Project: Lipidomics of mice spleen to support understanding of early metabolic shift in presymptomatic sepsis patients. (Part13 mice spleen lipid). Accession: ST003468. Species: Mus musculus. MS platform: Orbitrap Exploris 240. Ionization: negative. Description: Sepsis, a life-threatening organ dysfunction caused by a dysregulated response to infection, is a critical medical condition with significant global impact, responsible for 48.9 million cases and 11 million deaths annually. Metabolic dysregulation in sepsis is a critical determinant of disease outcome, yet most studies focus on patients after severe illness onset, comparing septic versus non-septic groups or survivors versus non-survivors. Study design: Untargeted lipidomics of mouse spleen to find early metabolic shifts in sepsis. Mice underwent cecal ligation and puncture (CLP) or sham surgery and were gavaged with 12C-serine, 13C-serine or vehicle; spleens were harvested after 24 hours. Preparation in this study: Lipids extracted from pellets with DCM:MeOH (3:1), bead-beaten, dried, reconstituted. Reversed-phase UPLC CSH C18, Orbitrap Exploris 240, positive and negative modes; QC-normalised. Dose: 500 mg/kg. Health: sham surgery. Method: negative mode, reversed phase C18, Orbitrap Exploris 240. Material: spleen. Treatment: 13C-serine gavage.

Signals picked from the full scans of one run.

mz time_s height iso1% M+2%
1059.231 631 2.3e5 103 -
1109.179 631 1.8e5 - -
256.567 631 1.8e5 - -
750.542 631 1.5e5 - -
225.025 632 1.3e6 - -
1143.084 632 4.1e5 - -
1176.151 632 4.0e5 - -
1027.437 632 2.8e5 - -
729.177 632 2.4e5 - -
317.072 632 2.0e5 - -
1178.151 632 1.8e5 - -
1139.145 632 1.7e5 - -
896.496 633 1.3e6 63 -
1061.230 633 3.2e5 - -
1027.105 633 3.1e5 - -
886.482 633 2.9e5 - -
1081.172 633 2.8e5 - -
1131.116 633 2.4e5 - -
970.501 633 2.3e5 66 -
912.466 633 2.0e5 - -
1166.122 633 7.3e5 - -
203.082 633 3.9e5 - -
1174.150 633 3.2e5 - -
864.505 633 3.1e5 - -
1050.251 633 2.9e5 - -
1079.171 633 2.8e5 - -
892.483 633 1.9e5 - -
201.071 633 1.9e5 - -
256.817 633 1.8e5 - -
804.197 633 1.8e5 - -
1030.145 633 1.8e5 - -
918.488 633 1.7e5 - -
742.539 634 1.0e6 - -
1139.238 634 4.5e5 79 -
1121.135 634 3.9e5 - -
1115.220 634 1.9e5 - -
981.465 634 1.6e5 - -
1017.152 634 1.6e5 - -
914.473 634 1.6e5 - -
1129.176 635 3.8e5 - -
1169.117 635 3.0e5 - -
951.143 635 2.8e5 85 -
1048.237 635 2.6e5 - -
744.545 635 2.3e5 - -
1072.146 635 2.3e5 - -
1070.216 635 2.2e5 - -
1152.124 635 1.5e5 - -
1167.121 636 5.5e5 - -
593.122 636 1.8e5 - -
595.101 637 1.1e6 57 44
1025.170 637 9.1e5 98 -
1175.153 637 3.4e5 - -
943.184 637 1.6e5 - -
1159.150 637 1.5e5 - -
743.542 638 4.7e5 - -
641.106 638 3.6e5 46 45
1141.083 638 3.6e5 - -
1102.115 638 2.6e5 - -
1132.119 638 1.9e5 95 -
1112.149 638 1.7e5 - -
1182.126 638 1.6e5 - -
1113.149 639 2.3e5 - -
1130.114 639 2.3e5 - -
1144.083 640 4.3e5 85 -
840.612 640 3.4e5 51 -
1013.199 640 2.4e5 61 -
878.136 640 2.1e5 - -
1112.100 641 1.7e5 - -
1011.200 642 2.7e5 88 -
965.195 642 1.1e6 93 84
875.145 642 4.6e5 77 70
969.190 642 3.2e5 - -
893.155 643 1.1e6 84 68
803.104 643 3.5e5 77 64
584.526 643 1.5e5 43 -
1146.086 644 2.9e5 74 77
1139.064 645 2.7e5 - -
1136.064 645 2.5e5 88 -
1140.079 646 3.3e5 - -
288.936 646 2.6e5 - -
1138.063 647 3.7e5 - -
996.077 654 2.7e5 80 95
818.591 654 1.8e5 - -
866.627 654 1.7e5 60 -
988.046 655 3.3e5 75 59
986.048 655 2.8e5 90 -
764.581 656 1.5e6 47 12
743.139 656 5.0e5 67 58
832.567 656 1.6e5 44 -
977.152 656 3.1e5 78 65
892.176 657 1.7e5 - -
872.497 658 1.9e5 49 -
891.176 658 1.8e5 - -
856.606 659 5.1e5 49 12
810.527 659 3.2e5 46 19
1131.131 659 2.4e5 100 102
219.845 660 8.2e5 - -
256.955 660 4.7e5 - -
953.121 661 5.3e5 87 81
1075.164 661 2.9e5 - -
210.950 662 5.6e5 - -
819.534 662 2.0e5 - -
504.135 662 1.7e5 - -
1062.138 662 1.6e5 - -
1071.167 663 7.6e5 104 95
1139.154 663 4.1e5 - -
880.501 663 2.4e5 - -
1142.155 663 2.3e5 - -
1090.158 663 2.2e5 - -
818.531 664 4.1e5 - -
842.529 664 2.4e5 - -
1063.136 664 2.1e5 65 50
229.874 664 1.9e5 - -
904.502 664 1.9e5 49 -
221.842 665 5.4e5 - -
1141.154 665 3.6e5 - -
299.002 665 2.8e5 - -
1088.159 665 2.2e5 103 -
263.889 667 1.8e5 - -
1140.155 668 3.6e5 - -
858.581 668 2.4e5 51 17
1208.059 670 2.2e5 82 -
1206.061 670 1.8e5 87 -
229.920 670 2.7e5 - -
1198.030 673 3.8e5 78 70
257.819 673 2.2e5 - -
1187.135 673 2.1e5 97 90
1196.031 674 2.5e5 103 -
776.557 680 6.6e5 53 -
1071.169 680 3.3e5 - -
1072.168 681 3.6e5 92 58
1008.103 684 2.0e5 - -
1002.098 685 1.8e5 - -
993.042 685 1.6e5 30 -
982.013 685 1.6e5 - -
977.152 686 1.3e6 79 67
976.019 686 3.8e5 91 -
1010.128 686 2.8e5 83 91
1006.105 686 2.6e5 85 -
996.077 687 1.1e6 80 95
949.157 687 2.6e5 83 84
978.018 688 6.1e5 72 66
861.183 688 2.6e5 75 72
981.151 688 2.5e5 42 -
815.178 688 1.9e5 81 72
816.612 692 1.7e5 - -
752.559 694 4.8e5 41 -
840.612 694 4.2e5 53 17
249.978 696 8.0e5 6 -
221.025 696 5.6e5 7 -
352.853 696 3.9e5 - -
1006.106 696 2.9e5 84 78
341.049 696 2.6e5 - -
207.976 696 1.7e5 - -
205.840 702 5.1e5 - -
700.528 706 8.3e5 44 12
792.554 706 9.6e5 47 16
769.558 708 3.2e5 29 -
1029.158 708 3.5e5 - -
207.837 709 5.6e5 - -
1198.029 709 3.1e5 77 59
352.853 709 2.3e5 - -
1196.031 709 2.1e5 91 -
1206.059 709 1.6e5 118 -
768.554 710 6.5e5 - -
778.575 710 2.4e5 - -
1028.159 711 6.3e5 - -
209.834 712 1.9e5 - -
1030.157 713 1.7e5 48 -
955.120 714 1.6e5 - -
249.978 715 7.7e5 - -
235.926 715 7.4e5 - -
239.949 715 4.9e5 - -
215.868 715 4.8e5 - -
352.853 715 4.7e5 - -
225.897 715 4.3e5 - -
231.932 715 3.3e5 - -
217.866 715 3.0e5 - -
231.918 715 1.8e5 - -
205.988 715 1.5e5 - -
1117.211 717 1.9e5 - -
882.622 717 4.2e5 - -
261.892 717 2.7e5 - -
1115.210 717 1.6e5 - -
1071.168 717 1.5e5 - -
880.501 718 3.7e5 58 24
819.534 718 3.0e5 34 -
502.138 718 2.5e5 - -
492.109 718 2.2e5 29 95
1139.153 718 1.9e5 98 92
1229.204 718 1.6e5 95 106
886.518 718 2.0e5 53 22
883.625 719 2.5e5 - -
1116.213 719 1.8e5 - -
818.531 720 6.5e5 - -
948.488 720 2.5e5 45 19
1058.224 720 2.1e5 94 65
1057.224 721 1.9e5 - -
803.628 722 5.5e5 - -
804.631 724 3.0e5 33 -
1100.089 726 6.7e5 103 -
1136.065 726 3.5e5 107 -
1140.062 726 3.4e5 - -
1110.120 726 3.2e5 80 90
221.889 726 1.5e5 - -
776.559 726 8.0e5 53 -
1102.088 726 8.0e5 79 47
1138.063 726 5.3e5 - -
1093.059 726 3.6e5 - -
875.144 726 1.9e5 - -
829.643 726 1.8e5 - -
1083.190 727 2.8e5 52 15
965.194 728 6.4e5 90 84
1028.189 728 6.0e5 96 92
1003.170 728 5.5e5 67 45
1127.169 728 5.3e5 91 83
1001.171 728 4.6e5 93 -
1090.060 728 2.7e5 106 -
780.554 728 2.5e5 - -
1079.188 728 8.4e5 94 88
893.155 728 4.9e5 76 70
1092.059 728 4.3e5 - -
1128.039 728 2.0e5 89 74
702.544 728 1.7e5 48 -
876.145 728 1.6e5 88 -
1139.064 729 3.9e5 - -
726.544 729 1.7e5 - -
1094.057 730 2.7e5 64 39
953.121 730 2.0e5 - -
1105.085 730 2.5e5 - -
1141.063 730 2.1e5 - -
954.122 731 1.9e5 - -
874.578 732 1.9e5 54 23
1198.028 736 2.6e5 83 72
1196.030 736 1.9e5 100 -
1232.196 738 1.9e5 70 43
1116.212 739 1.6e5 - -
1229.204 740 1.8e5 105 -
1117.211 741 1.5e5 65 39
303.939 745 1.7e5 - -
923.646 752 2.3e5 - -
1049.123 753 1.1e6 - -
1038.093 753 9.5e5 64 -
1034.098 753 8.8e5 - -
857.665 753 3.9e5 23 -
1059.157 753 3.6e5 47 -
1009.234 753 2.5e5 67 -
1051.117 753 2.4e5 - -
1070.205 753 1.6e5 45 -
1038.230 753 1.4e6 - -
1064.188 754 4.9e5 85 71
726.544 755 4.9e5 45 -
1104.137 755 2.0e5 93 103
832.606 755 1.3e6 53 16
1025.161 755 1.0e6 100 94
752.559 755 7.8e5 51 13
1039.229 755 7.0e5 50 17
1035.099 755 6.7e5 - -
1050.121 755 5.6e5 - -
1040.091 755 3.7e5 55 -
1007.235 755 2.9e5 81 -
1160.053 755 2.1e5 104 -
900.594 755 1.6e5 - -
1088.152 755 1.5e5 - -
1036.096 756 1.2e6 76 -
1141.143 756 3.6e5 72 62
1162.052 756 2.8e5 78 49
1140.155 756 2.8e5 - -
1096.107 756 1.8e5 95 69
1152.022 756 1.6e5 - -
1061.143 756 1.5e5 85 108
1069.130 757 1.5e5 - -
1067.122 758 1.5e5 - -
1052.172 759 2.0e5 - -
352.853 760 1.9e5 - -
1072.096 761 1.5e5 64 -
778.574 761 1.5e5 50 -
1062.066 762 2.9e5 69 56
1053.170 762 2.7e5 - -
1051.176 762 2.0e5 - -
1060.065 764 2.1e5 80 -
304.914 764 8.4e5 - -
1094.056 766 1.1e6 61 38
1086.167 766 2.1e5 - -
1090.060 767 1.2e6 - -
1024.178 768 2.7e5 - -
1093.058 769 1.3e6 - -
1085.167 769 4.9e5 - -
862.557 770 2.8e5 - -
863.560 772 1.6e5 - -
924.527 772 2.0e5 - -
255.822 777 2.1e5 - -
610.541 779 3.8e5 - -
372.901 779 2.1e5 - -
611.545 781 1.7e5 - -
908.638 782 1.6e5 - -
1113.121 782 4.9e5 65 -
1136.067 782 1.7e5 99 -
1055.091 783 3.5e5 74 90
1116.136 783 2.0e5 55 56
1098.095 783 1.6e5 82 -
1110.117 784 8.8e5 96 93
1037.195 784 2.6e5 - -
1130.031 784 1.6e5 56 43
1090.060 784 1.3e6 104 -
1024.178 784 2.8e5 - -
1127.170 784 1.9e5 95 64
1062.138 785 6.8e5 - -
1152.020 785 6.7e5 87 71
1162.051 785 5.4e5 77 61
1150.021 785 4.6e5 101 -
805.104 785 3.8e5 - -
1066.135 785 3.1e5 50 31
1038.198 785 2.7e5 97 53
718.539 785 2.4e5 39 -
1138.064 785 2.3e5 91 -
1115.131 785 2.1e5 - -
1060.081 785 1.5e5 - -
1088.153 785 4.4e5 92 83
1160.052 785 4.3e5 95 -
1144.139 785 4.1e5 48 -
728.559 785 2.7e5 67 -
1128.034 785 1.8e5 79 -
1242.076 786 1.9e5 97 82
1252.104 787 3.0e5 73 51
1251.105 787 2.2e5 - -
1230.204 787 4.2e5 - -
493.242 787 3.2e5 - -
1233.192 787 2.7e5 74 -
1181.203 787 2.0e5 - -
928.080 788 3.1e5 76 59
917.186 788 2.8e5 - -
1151.188 788 2.6e5 - -
927.083 788 2.1e5 - -
1352.132 788 1.5e5 69 60
683.172 789 5.5e5 - -
339.200 789 3.3e5 - -
1291.166 789 3.5e5 71 62
1222.187 789 2.9e5 - -
1192.157 790 1.4e6 56 -
1198.188 790 1.2e6 - -
776.559 790 1.2e6 65 15
1201.191 790 7.5e5 62 -
1236.145 790 6.4e5 99 -
1216.103 791 1.0e6 65 -
311.169 791 5.1e5 - -
1147.092 791 4.8e5 - -
877.209 791 4.7e5 - -
800.624 791 9.3e5 - -
1242.141 791 6.0e5 - -
954.124 792 1.2e6 76 56
203.074 792 1.2e6 - -
1200.189 792 1.2e6 - -
1161.215 792 1.2e6 82 -
936.112 792 1.1e6 - -
953.122 792 1.1e6 - -
981.117 792 1.0e6 61 60
1238.143 792 9.9e5 80 59
803.196 792 7.0e5 73 70
201.071 792 6.1e5 - -
227.493 792 5.7e5 - -
938.110 792 5.4e5 - -
1203.131 792 5.2e5 - -
1214.246 792 5.1e5 - -
752.558 792 4.7e5 - -
1085.217 793 9.8e5 97 108
812.541 793 8.3e5 - -
922.151 793 6.6e5 - -
1218.104 793 6.0e5 89 -
1199.190 794 1.4e6 - -
1185.124 794 5.4e5 - -
992.205 795 4.0e5 - -
662.572 795 3.2e5 - -
991.203 795 2.9e5 - -
1010.129 795 2.3e5 - -
1088.128 796 1.4e6 69 -
1213.154 796 5.7e5 - -
1381.857 796 4.5e5 78 -
764.559 796 3.9e5 - -
1202.121 796 3.0e5 - -
898.152 796 2.4e5 - -
778.575 797 1.1e6 67 11
843.660 797 5.3e5 52 -
1211.156 797 4.5e5 102 -
995.077 797 1.8e5 86 -
1289.171 797 7.8e5 108 103
1221.185 797 6.4e5 75 84
817.643 797 4.8e5 49 -
1090.145 797 4.6e5 - -
1040.211 797 4.0e5 83 -
1057.225 797 2.9e5 103 -
846.562 797 2.6e5 - -
491.359 797 2.5e5 - -
440.889 797 2.5e5 - -
1355.841 797 2.4e5 - -
1186.130 797 2.1e5 - -
857.675 798 6.0e5 57 -
820.584 798 5.0e5 50 -
794.570 798 3.7e5 49 -
1101.190 798 1.9e5 - -
